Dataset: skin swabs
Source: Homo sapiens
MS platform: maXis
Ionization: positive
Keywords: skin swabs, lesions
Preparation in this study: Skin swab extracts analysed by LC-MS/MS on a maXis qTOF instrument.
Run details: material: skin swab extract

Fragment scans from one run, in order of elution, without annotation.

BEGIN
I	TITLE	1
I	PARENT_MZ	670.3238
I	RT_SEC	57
m/z (Th)	relative abundance
173.9859	6
205.0609	6
210.0197	4
212.0355	6
242.0443	15
258.0637	5
260.0583	16
317.1120	7
335.1213	19
372.1108	8
390.1223	11
447.1809	8
465.1880	100
466.1934	26
END

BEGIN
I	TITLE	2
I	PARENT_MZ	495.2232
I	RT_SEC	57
m/z (Th)	relative abundance
214.0721	61
242.0532	18
244.0848	100
245.0905	31
247.0847	12
262.0916	17
275.0969	13
290.0890	74
290.1800	13
319.1553	13
344.1467	14
374.1462	28
449.2251	96
450.2154	84
END

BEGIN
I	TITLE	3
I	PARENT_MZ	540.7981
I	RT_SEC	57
m/z (Th)	relative abundance
188.1272	8
206.1385	100
207.1398	14
212.0388	5
233.0990	4
240.0339	4
242.0448	7
260.0558	16
335.1265	15
335.6691	11
390.1167	6
465.1891	39
466.1993	15
467.1976	4
END

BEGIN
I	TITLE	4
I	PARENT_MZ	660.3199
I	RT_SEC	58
m/z (Th)	relative abundance
188.1269	7
195.0630	16
206.1375	6
250.0547	12
251.0591	9
322.1136	18
325.1225	12
419.1604	7
437.1754	14
453.2023	8
454.1899	18
455.1844	100
456.1892	24
457.1870	19
END

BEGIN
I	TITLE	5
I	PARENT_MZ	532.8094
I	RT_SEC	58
m/z (Th)	relative abundance
188.1277	12
206.1112	2
206.1362	5
216.1039	2
223.1346	2
225.1124	100
227.1080	5
244.0660	2
244.0902	4
246.1249	3
327.6760	50
328.1777	14
328.6818	5
329.6762	4
END

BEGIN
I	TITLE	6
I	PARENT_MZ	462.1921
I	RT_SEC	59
m/z (Th)	relative abundance
188.1238	32
204.0565	30
210.0383	18
255.0562	17
258.0636	18
259.0516	40
260.0564	100
277.0585	26
278.0608	18
301.0883	19
334.1214	61
335.1287	25
446.1703	29
460.1857	25
END

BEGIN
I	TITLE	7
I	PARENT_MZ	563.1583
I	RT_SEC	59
m/z (Th)	relative abundance
188.1262	27
212.0364	30
226.9617	17
230.0471	19
242.0467	49
260.0603	78
278.0695	20
358.0257	100
359.0263	21
360.0317	19
399.0605	17
464.1902	18
465.1945	60
563.1549	57
END

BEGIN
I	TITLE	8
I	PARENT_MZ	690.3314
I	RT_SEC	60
m/z (Th)	relative abundance
214.0768	18
244.0837	29
262.0911	20
280.0645	25
298.0746	12
356.1410	16
374.1451	40
449.2165	56
450.2270	19
465.1876	8
485.1952	100
486.1917	26
487.1954	21
489.1730	8
END

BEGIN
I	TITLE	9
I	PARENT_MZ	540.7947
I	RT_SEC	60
m/z (Th)	relative abundance
188.1264	7
205.0590	5
206.1388	100
207.1396	13
212.0362	11
230.0467	13
260.0583	20
261.0600	5
335.1267	19
335.6619	10
463.1975	6
465.1913	55
466.1904	15
467.1877	9
END

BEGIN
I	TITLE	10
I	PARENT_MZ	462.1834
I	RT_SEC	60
m/z (Th)	relative abundance
188.1248	51
204.0525	30
206.1381	41
211.0274	50
212.0353	29
229.0391	36
242.0433	26
259.0513	47
260.0564	54
316.1073	31
334.1164	100
335.1318	35
460.1926	46
462.1847	26
END

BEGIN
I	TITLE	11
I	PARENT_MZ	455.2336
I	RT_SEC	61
m/z (Th)	relative abundance
202.0600	17
202.1065	23
206.1385	64
229.1174	16
248.1049	18
305.1654	21
307.1162	20
308.1133	15
315.1539	13
325.1142	25
335.1089	14
435.2257	100
436.2287	73
437.1733	17
END

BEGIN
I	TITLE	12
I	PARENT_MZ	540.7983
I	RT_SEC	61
m/z (Th)	relative abundance
188.1288	5
206.1378	100
207.1410	11
212.0386	6
233.0968	4
242.0461	6
260.0605	5
261.0599	7
301.0879	5
335.1279	13
390.1206	5
463.1960	6
465.1861	35
466.1922	13
END

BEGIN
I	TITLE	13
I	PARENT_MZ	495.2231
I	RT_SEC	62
m/z (Th)	relative abundance
228.1154	18
244.0825	86
245.0866	26
262.0968	27
268.0289	16
290.0913	100
291.1026	27
291.2252	15
309.0941	14
374.1449	86
415.1828	16
449.2173	98
450.2276	23
495.2213	32
END

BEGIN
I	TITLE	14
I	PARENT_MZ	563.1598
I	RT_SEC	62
m/z (Th)	relative abundance
206.1436	15
212.0400	28
228.1224	20
242.0495	29
260.0568	65
261.0548	15
278.0700	38
340.0326	17
358.0288	100
360.0401	24
397.0696	16
465.1947	84
466.2065	20
563.1514	31
END

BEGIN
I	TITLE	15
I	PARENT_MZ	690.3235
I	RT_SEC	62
m/z (Th)	relative abundance
188.0073	9
244.0828	42
298.0716	8
318.0749	9
374.1435	39
375.1481	10
449.2077	52
450.2078	11
485.1886	100
485.2603	8
486.1837	14
487.1841	57
488.1351	14
488.1919	18
END

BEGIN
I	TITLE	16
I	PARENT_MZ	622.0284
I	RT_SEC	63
m/z (Th)	relative abundance
182.9793	9
186.9589	6
212.9186	6
246.9295	6
267.9365	7
274.9255	7
296.1223	7
303.1054	6
309.9461	6
310.9146	8
351.9627	9
402.0302	6
540.9998	10
622.0295	100
END

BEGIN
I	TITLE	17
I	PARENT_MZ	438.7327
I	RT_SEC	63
m/z (Th)	relative abundance
170.1167	3
184.0025	3
188.1259	7
189.1311	5
205.0607	4
206.1373	100
207.1396	11
230.0468	9
242.0470	5
260.0570	24
261.0596	4
278.0651	4
335.1274	9
390.1182	6
END

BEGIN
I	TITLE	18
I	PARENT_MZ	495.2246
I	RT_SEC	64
m/z (Th)	relative abundance
169.0202	10
214.0752	10
228.1179	8
244.0851	56
262.0932	9
280.1039	8
285.1152	8
288.0940	10
290.0929	43
291.0933	21
331.1195	10
374.1514	8
449.2173	100
450.2189	12
END

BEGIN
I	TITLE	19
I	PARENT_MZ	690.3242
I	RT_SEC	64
m/z (Th)	relative abundance
206.1402	9
214.0748	8
244.0841	89
319.1572	23
326.1458	6
374.1466	32
375.1278	7
436.1202	6
449.2149	20
450.2212	15
485.1927	100
486.1888	7
487.1894	23
487.2339	7
END

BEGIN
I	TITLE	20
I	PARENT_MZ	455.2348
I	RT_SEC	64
m/z (Th)	relative abundance
197.0539	26
198.0634	31
206.1384	24
228.1224	74
230.0994	36
249.1575	24
250.0555	37
274.8234	19
305.1590	17
348.0672	21
380.0155	18
393.9592	18
435.2253	100
436.2338	38
END

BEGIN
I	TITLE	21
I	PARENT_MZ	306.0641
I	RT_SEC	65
m/z (Th)	relative abundance
182.0274	27
188.1252	21
190.0033	24
218.0054	23
230.0508	28
240.1266	30
243.0468	22
260.0608	100
261.0617	28
277.0580	36
278.0721	30
281.8809	25
301.0841	32
306.0645	39
END

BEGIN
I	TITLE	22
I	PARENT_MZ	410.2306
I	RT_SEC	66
m/z (Th)	relative abundance
159.0929	4
188.1309	11
206.0983	11
206.1381	100
207.1312	5
207.1469	4
284.2042	6
311.8794	5
340.8717	4
341.2368	5
END

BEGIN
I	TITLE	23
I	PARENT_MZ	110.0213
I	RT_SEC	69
m/z (Th)	relative abundance
99.0133	25
110.0218	100
END

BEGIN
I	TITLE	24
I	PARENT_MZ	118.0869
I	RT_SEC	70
m/z (Th)	relative abundance
117.0533	20
117.9782	19
118.0880	100
END

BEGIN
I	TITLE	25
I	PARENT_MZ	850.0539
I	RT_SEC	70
m/z (Th)	relative abundance
206.1158	28
254.9679	27
328.9563	20
339.9381	23
381.8316	18
431.9101	20
445.0600	30
584.9821	28
613.9914	29
746.5751	20
747.9492	28
807.9829	100
809.0131	45
850.0460	85
END

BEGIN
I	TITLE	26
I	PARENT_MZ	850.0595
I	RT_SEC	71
m/z (Th)	relative abundance
211.9867	12
228.1206	46
300.8361	12
317.9465	9
370.9756	12
444.0346	8
543.9614	15
563.9214	8
648.9766	8
776.6262	13
807.9990	100
809.0065	21
818.1265	10
832.0622	12
END

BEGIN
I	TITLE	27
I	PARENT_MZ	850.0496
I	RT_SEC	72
m/z (Th)	relative abundance
228.1243	13
228.9113	20
229.1172	10
232.9692	10
278.8609	16
319.9319	11
371.8635	8
384.9017	12
431.9326	9
675.9855	28
796.5648	9
808.0062	100
809.0129	11
816.0463	10
END

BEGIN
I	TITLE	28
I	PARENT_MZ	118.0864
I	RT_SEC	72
m/z (Th)	relative abundance
99.0484	21
99.9790	12
118.0845	100
END

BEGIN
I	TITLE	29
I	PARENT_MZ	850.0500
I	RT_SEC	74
m/z (Th)	relative abundance
227.9233	14
228.1435	16
230.1236	18
319.9392	15
365.0404	16
384.9510	17
442.0069	14
526.6714	15
543.9545	26
583.0707	21
584.9517	17
807.9973	100
809.0170	34
809.9940	15
END

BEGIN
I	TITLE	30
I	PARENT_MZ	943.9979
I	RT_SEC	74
m/z (Th)	relative abundance
412.9370	22
430.0278	12
539.9190	20
738.7975	14
769.0009	20
817.9354	24
941.4233	23
944.0011	100
END

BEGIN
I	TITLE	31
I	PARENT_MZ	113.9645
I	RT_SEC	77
m/z (Th)	relative abundance
97.0680	34
113.9670	100
END

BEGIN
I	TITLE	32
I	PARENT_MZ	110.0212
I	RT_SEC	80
m/z (Th)	relative abundance
89.5061	34
95.0832	17
98.5120	100
110.0180	46
END

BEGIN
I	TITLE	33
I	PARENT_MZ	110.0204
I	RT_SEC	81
m/z (Th)	relative abundance
81.9145	5
89.5113	14
90.3381	3
98.5121	100
110.0199	58
END

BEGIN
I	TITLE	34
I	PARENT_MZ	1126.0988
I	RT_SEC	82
m/z (Th)	relative abundance
132.0858	10
188.0708	19
205.0969	100
206.1016	21
228.1186	10
284.9778	12
514.8839	8
565.9683	6
656.9940	8
705.8267	7
921.9979	23
923.0141	35
926.2838	11
1098.3724	6
END

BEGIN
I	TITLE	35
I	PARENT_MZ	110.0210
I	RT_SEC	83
m/z (Th)	relative abundance
89.0080	29
89.5066	13
98.5148	100
110.0183	86
END

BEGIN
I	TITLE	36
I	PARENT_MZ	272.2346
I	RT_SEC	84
m/z (Th)	relative abundance
114.0923	10
137.9627	10
227.1761	100
227.8151	7
228.1748	17
249.0020	16
254.1329	12
270.0358	7
END

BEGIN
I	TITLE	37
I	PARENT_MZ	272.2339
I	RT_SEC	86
m/z (Th)	relative abundance
153.1293	19
158.9578	4
184.9883	11
209.1631	31
227.1746	100
228.1792	29
253.1181	15
254.1303	16
END

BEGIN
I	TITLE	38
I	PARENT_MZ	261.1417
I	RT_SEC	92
m/z (Th)	relative abundance
159.0898	47
164.9482	39
177.1592	53
225.2359	21
234.9943	43
243.1449	100
246.0997	50
END

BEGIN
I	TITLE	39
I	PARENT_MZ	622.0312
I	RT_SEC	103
m/z (Th)	relative abundance
228.9070	3
243.9378	2
247.9763	4
248.9810	3
269.9366	3
289.9431	2
331.9542	5
371.9719	3
455.9819	4
475.9967	3
477.9993	4
540.0081	13
541.0154	3
622.0300	100
END

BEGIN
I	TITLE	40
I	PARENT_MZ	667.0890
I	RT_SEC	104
m/z (Th)	relative abundance
228.9170	4
290.9237	4
292.9294	5
331.9535	11
386.7928	4
395.9904	4
412.9943	4
456.0014	7
478.0052	4
495.9954	4
558.0122	8
622.0303	100
623.0323	22
624.0375	4
END

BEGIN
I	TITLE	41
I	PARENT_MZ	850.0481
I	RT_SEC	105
m/z (Th)	relative abundance
175.9839	10
228.1222	11
229.9163	12
249.8997	12
257.9488	12
297.2380	11
675.9806	22
702.8406	12
713.9432	11
743.7593	10
761.8732	10
808.0023	100
841.7264	14
850.0472	16
END

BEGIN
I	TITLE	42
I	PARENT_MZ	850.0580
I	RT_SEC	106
m/z (Th)	relative abundance
232.9131	18
236.9614	24
237.9624	20
270.0169	26
320.9134	18
364.8912	15
433.1796	15
499.8492	30
557.0148	17
563.8267	23
563.9657	36
655.9680	19
808.0140	100
837.6877	15
END

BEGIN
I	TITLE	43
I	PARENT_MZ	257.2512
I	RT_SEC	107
m/z (Th)	relative abundance
103.0745	20
129.0381	19
133.1055	16
133.1400	17
151.0958	18
166.9848	30
167.0760	11
177.1041	7
216.0188	13
232.8642	23
239.1491	100
239.1939	24
END

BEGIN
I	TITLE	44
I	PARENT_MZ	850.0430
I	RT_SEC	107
m/z (Th)	relative abundance
228.1210	22
243.9439	17
296.1540	29
461.9996	15
486.0392	16
536.0109	23
559.9952	19
650.2819	14
696.5458	19
807.9094	20
807.9956	100
808.0628	27
809.0158	33
850.0492	68
END

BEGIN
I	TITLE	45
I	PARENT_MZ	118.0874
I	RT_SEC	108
m/z (Th)	relative abundance
84.9610	24
118.0850	100
END

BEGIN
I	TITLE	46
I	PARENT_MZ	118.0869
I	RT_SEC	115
m/z (Th)	relative abundance
117.0723	17
118.0877	100
END

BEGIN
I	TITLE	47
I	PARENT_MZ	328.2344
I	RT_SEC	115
m/z (Th)	relative abundance
133.0877	9
145.0819	10
172.0489	10
185.1728	8
195.0769	13
197.1106	15
215.0926	9
272.9327	9
283.1769	100
284.1806	28
285.1791	8
326.2055	8
326.2461	10
328.2310	57
END

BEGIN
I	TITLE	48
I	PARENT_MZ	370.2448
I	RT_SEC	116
m/z (Th)	relative abundance
99.9600	29
132.1013	29
153.0927	65
167.0652	60
185.0723	53
220.1523	100
244.1334	40
251.1424	71
261.1404	51
265.1786	47
310.1866	42
324.1970	37
350.1633	47
354.1786	56
END

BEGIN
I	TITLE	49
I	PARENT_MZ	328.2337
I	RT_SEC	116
m/z (Th)	relative abundance
117.0893	9
125.1029	9
133.0835	9
163.0805	7
247.1181	15
267.2716	6
282.1823	7
283.1736	100
284.1909	8
285.2697	8
285.9184	7
309.2205	10
311.1496	8
328.2350	66
END

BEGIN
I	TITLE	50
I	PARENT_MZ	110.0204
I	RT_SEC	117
m/z (Th)	relative abundance
89.5082	73
90.5228	31
98.5127	100
99.5119	6
END

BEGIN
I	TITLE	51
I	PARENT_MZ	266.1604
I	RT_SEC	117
m/z (Th)	relative abundance
97.0330	8
120.0754	28
133.0857	9
147.0605	5
178.1110	24
178.9827	35
186.9141	20
206.9337	23
228.8390	28
244.9153	17
249.1152	39
266.1591	100
END

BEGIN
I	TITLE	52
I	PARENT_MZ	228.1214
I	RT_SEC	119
m/z (Th)	relative abundance
112.0875	9
181.1547	11
186.9550	9
191.9193	8
209.1666	10
228.1197	100
END

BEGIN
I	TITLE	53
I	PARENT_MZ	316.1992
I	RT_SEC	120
m/z (Th)	relative abundance
87.0482	24
105.0453	23
123.1131	23
131.0687	19
153.0892	17
175.0946	62
215.0652	18
219.1237	18
263.1520	100
264.1646	26
279.1440	62
280.1470	17
281.1544	16
297.1512	36
END

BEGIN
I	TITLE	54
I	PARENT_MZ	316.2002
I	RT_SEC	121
m/z (Th)	relative abundance
144.0656	30
147.0630	13
175.0955	100
177.1109	18
201.1267	22
216.1156	4
263.1502	69
264.1551	21
281.1573	16
283.1721	13
297.1467	20
298.1543	28
299.0568	10
300.8058	4
END

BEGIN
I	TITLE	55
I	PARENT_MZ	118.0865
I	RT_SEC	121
m/z (Th)	relative abundance
118.0869	100
END

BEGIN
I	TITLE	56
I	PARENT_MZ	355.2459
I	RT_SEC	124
m/z (Th)	relative abundance
116.0347	30
116.0673	24
133.0885	26
153.1220	28
160.0992	23
204.1204	80
205.1569	17
248.1490	48
292.1785	25
308.1690	20
310.1891	100
311.1992	29
337.1250	18
337.2859	30
END

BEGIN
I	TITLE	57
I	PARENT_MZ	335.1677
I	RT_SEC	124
m/z (Th)	relative abundance
161.1324	8
244.0940	11
246.9770	8
280.0673	10
287.1454	7
292.1214	8
299.1365	10
333.1779	18
335.1652	100
END

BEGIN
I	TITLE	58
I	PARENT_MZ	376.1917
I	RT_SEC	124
m/z (Th)	relative abundance
87.0944	12
139.0734	5
272.0713	4
302.0753	9
307.3503	12
321.9340	7
332.1737	11
355.1944	11
357.2060	23
359.0038	4
368.8377	12
374.1645	3
374.2336	8
376.1947	100
END

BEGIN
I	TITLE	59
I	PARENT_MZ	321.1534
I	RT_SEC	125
m/z (Th)	relative abundance
206.1372	10
261.1245	16
268.0730	22
271.0479	15
273.9099	16
278.1625	3
279.9465	12
303.1360	49
303.1598	21
315.1694	23
319.1390	100
321.1555	96
END

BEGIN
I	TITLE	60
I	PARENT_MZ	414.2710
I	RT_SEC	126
m/z (Th)	relative abundance
162.0399	5
176.1268	19
211.0915	5
218.1022	8
220.0252	6
220.1405	8
251.1423	3
308.2073	7
330.1877	2
352.2317	4
396.1972	4
398.2069	7
414.2694	100
END

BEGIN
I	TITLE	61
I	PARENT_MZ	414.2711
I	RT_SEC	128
m/z (Th)	relative abundance
164.9232	5
176.1187	6
177.1336	5
220.1509	5
231.0908	7
264.1823	12
266.1703	6
325.0971	4
343.6985	6
352.2281	4
371.1939	6
395.2088	6
398.1921	6
414.2692	100
END

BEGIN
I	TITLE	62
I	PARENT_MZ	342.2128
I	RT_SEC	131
m/z (Th)	relative abundance
131.0715	13
134.0902	8
176.9745	13
201.1167	8
207.1208	9
279.1176	8
279.1508	8
283.1879	11
295.1917	10
297.1532	100
299.1768	8
306.1968	7
324.2527	9
342.2108	65
END

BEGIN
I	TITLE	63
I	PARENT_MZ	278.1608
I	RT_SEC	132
m/z (Th)	relative abundance
100.0789	9
149.0339	13
188.1297	100
232.1029	8
236.9378	2
237.9359	9
260.0110	13
260.1457	16
270.1223	15
278.1605	41
END

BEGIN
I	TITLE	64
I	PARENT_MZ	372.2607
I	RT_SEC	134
m/z (Th)	relative abundance
116.0684	10
133.0873	6
145.0855	7
160.0962	17
204.1225	15
249.1534	8
327.2007	94
328.2032	13
336.2027	9
354.2091	32
354.2566	7
355.2274	6
357.2106	18
372.2603	100
END

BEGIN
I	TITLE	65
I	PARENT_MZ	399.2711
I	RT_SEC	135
m/z (Th)	relative abundance
160.0963	29
204.1228	32
205.1223	5
211.0751	5
233.1198	7
239.0586	6
248.1506	34
326.2329	13
335.1835	8
336.2100	8
354.2108	100
354.2782	6
355.2160	29
365.1935	8
END

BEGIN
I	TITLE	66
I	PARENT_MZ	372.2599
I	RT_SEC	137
m/z (Th)	relative abundance
89.0622	7
115.0490	4
133.0835	10
141.0163	5
171.1167	4
191.0911	4
239.1466	8
309.2071	5
326.2173	7
327.2007	100
328.2062	16
354.2130	16
355.2173	6
372.2573	100
END

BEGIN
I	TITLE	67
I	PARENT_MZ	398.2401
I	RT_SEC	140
m/z (Th)	relative abundance
116.0742	12
133.0859	13
141.1046	10
204.1111	18
204.1259	26
248.1511	80
292.1743	11
308.1989	13
338.0977	13
344.1869	11
352.1603	10
354.2111	100
370.2403	16
398.2443	50
END

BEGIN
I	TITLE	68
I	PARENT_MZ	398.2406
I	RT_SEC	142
m/z (Th)	relative abundance
132.0971	17
160.0958	48
204.1215	65
205.1315	17
220.1557	24
224.1275	15
248.1526	48
292.1765	16
326.2148	31
354.2122	100
355.2268	46
363.1698	16
380.2316	18
398.2456	64
END

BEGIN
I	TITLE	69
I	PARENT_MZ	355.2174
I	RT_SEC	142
m/z (Th)	relative abundance
119.0730	29
127.1509	25
133.0890	61
177.1134	28
205.1121	37
213.1551	24
227.1351	38
229.1213	33
283.1281	63
297.1521	24
308.2021	43
321.1969	25
339.1888	30
341.1757	100
END

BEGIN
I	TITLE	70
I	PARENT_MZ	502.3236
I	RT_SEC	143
m/z (Th)	relative abundance
83.0502	5
123.0788	5
141.0494	5
151.0783	5
175.1097	6
183.1052	7
189.1175	6
247.1274	8
253.1488	6
257.0978	9
264.1851	15
296.1161	5
341.2223	5
502.3226	100
END

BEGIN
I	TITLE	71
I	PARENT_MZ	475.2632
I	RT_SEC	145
m/z (Th)	relative abundance
117.0788	9
193.0819	12
228.1235	8
229.1082	20
270.1331	100
271.1360	9
272.1586	8
322.1833	7
363.1750	7
383.9646	8
409.2102	8
437.2221	9
457.2761	14
458.2857	10
END

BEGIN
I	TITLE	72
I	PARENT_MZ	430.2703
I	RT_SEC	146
m/z (Th)	relative abundance
130.0841	10
174.1125	18
218.1397	16
221.1398	11
228.1265	12
370.2700	13
385.2064	34
393.2607	10
394.2594	14
412.2125	14
412.2520	34
419.2092	12
428.7180	10
430.2647	100
END

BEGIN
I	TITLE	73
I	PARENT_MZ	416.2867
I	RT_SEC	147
m/z (Th)	relative abundance
89.0625	3
133.0869	5
160.0783	2
177.1138	2
283.1763	3
349.9969	2
370.2282	2
371.2283	34
372.2300	7
373.2378	2
398.2398	12
399.1826	3
400.2465	2
416.2851	100
END

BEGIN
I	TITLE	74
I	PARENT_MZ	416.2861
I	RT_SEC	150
m/z (Th)	relative abundance
89.0623	7
133.0860	5
135.0893	2
177.1132	4
221.1466	2
327.2019	4
355.1966	2
370.2460	3
371.2281	55
372.2220	10
398.2383	33
399.2438	4
400.2443	2
416.2855	100
END

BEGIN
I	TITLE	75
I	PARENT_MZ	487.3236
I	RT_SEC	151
m/z (Th)	relative abundance
160.0962	32
160.9949	4
204.1246	17
248.1488	24
292.1758	12
293.1838	4
336.2054	14
380.2257	10
392.2205	4
414.2732	10
424.2507	12
442.2669	100
443.2663	24
472.2736	11
END

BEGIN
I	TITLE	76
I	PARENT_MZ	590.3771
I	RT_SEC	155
m/z (Th)	relative abundance
83.0494	20
173.0958	17
180.1102	20
185.1263	19
207.1391	19
351.1303	19
437.0929	20
440.9759	21
547.1612	18
552.1693	17
575.9183	27
587.2793	20
587.7503	23
590.3748	100
END

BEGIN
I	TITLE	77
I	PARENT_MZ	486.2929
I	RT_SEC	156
m/z (Th)	relative abundance
103.0432	5
133.0822	6
160.0980	6
204.1215	12
248.1487	31
249.1508	6
292.1751	39
293.1735	7
308.2094	5
322.1976	7
336.1964	15
380.2348	8
458.2996	8
486.2918	100
END

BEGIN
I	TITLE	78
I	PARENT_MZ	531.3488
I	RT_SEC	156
m/z (Th)	relative abundance
121.0613	5
133.0854	5
160.1025	6
204.1228	9
234.1370	4
248.1446	20
264.1754	4
336.2000	8
380.2285	10
458.2758	5
468.2708	5
486.2900	100
487.2964	18
489.2806	8
END

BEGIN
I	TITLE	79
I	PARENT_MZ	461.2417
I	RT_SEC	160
m/z (Th)	relative abundance
89.0601	20
132.0705	10
133.0867	69
177.1111	80
206.1399	14
221.1426	27
235.1154	19
236.1260	10
265.1627	12
327.2016	14
397.2036	10
443.2104	33
443.2556	11
459.2791	100
END

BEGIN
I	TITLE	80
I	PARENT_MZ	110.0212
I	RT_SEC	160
m/z (Th)	relative abundance
89.5121	36
98.5151	100
110.0177	63
END

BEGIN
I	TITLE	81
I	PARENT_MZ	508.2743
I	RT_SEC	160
m/z (Th)	relative abundance
89.0630	16
93.0714	10
133.0840	41
135.1093	13
156.0229	11
223.1513	11
284.1843	11
447.2724	13
460.2897	46
461.3006	16
478.2870	10
505.3445	100
506.3446	20
508.2686	49
END

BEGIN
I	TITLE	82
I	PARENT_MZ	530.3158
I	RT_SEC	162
m/z (Th)	relative abundance
204.1227	26
248.1529	28
283.1819	6
292.1753	30
308.1973	6
336.2015	36
337.2075	10
380.2254	13
424.2833	5
468.2795	10
486.2856	15
495.9814	5
502.3190	6
530.3160	100
END

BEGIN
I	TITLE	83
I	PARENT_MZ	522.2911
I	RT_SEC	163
m/z (Th)	relative abundance
217.1156	4
223.9698	4
248.0036	8
282.1176	5
306.8595	4
351.1859	5
387.1114	6
389.9768	5
469.2542	5
474.2290	4
478.1237	5
520.2649	6
520.3198	6
522.2878	100
END

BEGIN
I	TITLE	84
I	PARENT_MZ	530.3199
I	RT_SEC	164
m/z (Th)	relative abundance
160.0991	5
182.0691	5
204.1141	4
204.1222	6
205.1292	5
248.1472	13
249.1555	5
264.1780	6
292.1768	30
336.2033	32
380.2278	20
381.2261	6
424.2502	5
530.3188	100
END

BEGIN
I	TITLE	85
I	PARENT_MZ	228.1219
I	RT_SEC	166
m/z (Th)	relative abundance
105.0351	76
114.0903	100
114.9702	72
144.1502	67
209.1614	77
END

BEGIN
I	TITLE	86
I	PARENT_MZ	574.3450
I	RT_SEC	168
m/z (Th)	relative abundance
204.1263	6
220.1566	11
248.1540	16
292.1769	48
293.1790	16
308.2022	11
336.2016	53
337.2089	10
357.2325	5
380.2238	25
381.2424	12
424.2551	21
546.3444	15
574.3400	100
END

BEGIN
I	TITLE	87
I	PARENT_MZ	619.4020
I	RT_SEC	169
m/z (Th)	relative abundance
248.1505	9
292.1760	28
293.1777	8
308.2111	5
336.2013	26
337.2085	6
380.2262	14
424.2538	7
540.0104	6
546.3427	6
574.3412	100
575.3442	22
576.3478	7
604.3644	13
END

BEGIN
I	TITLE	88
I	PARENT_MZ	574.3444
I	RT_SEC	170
m/z (Th)	relative abundance
133.0825	26
163.1151	23
214.1018	19
244.0870	18
248.1490	54
292.1722	22
293.1620	20
380.2264	48
381.2332	27
382.3076	18
424.2487	29
528.6036	21
548.3431	18
574.3495	100
END

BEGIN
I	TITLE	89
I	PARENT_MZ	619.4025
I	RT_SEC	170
m/z (Th)	relative abundance
204.1269	61
268.9885	39
270.0002	40
289.9405	63
292.1714	58
336.2028	54
380.2243	100
415.9672	40
445.2588	40
455.9858	42
535.2646	40
539.9999	46
574.3441	50
605.3591	48
END

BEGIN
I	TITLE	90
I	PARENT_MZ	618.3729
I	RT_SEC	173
m/z (Th)	relative abundance
204.1225	6
220.1517	4
248.1464	24
264.1854	7
292.1767	22
308.2072	5
336.1991	39
353.2446	4
380.2233	19
424.2472	22
455.9826	6
468.2729	5
540.0026	6
618.3718	100
END

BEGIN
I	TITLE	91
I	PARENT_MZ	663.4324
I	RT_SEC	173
m/z (Th)	relative abundance
204.1212	11
248.1486	15
292.1767	22
336.1989	25
380.2247	24
424.2528	11
425.2606	11
512.2961	9
590.3726	15
618.3694	100
619.3739	19
622.0264	13
648.3777	12
663.4240	9
END
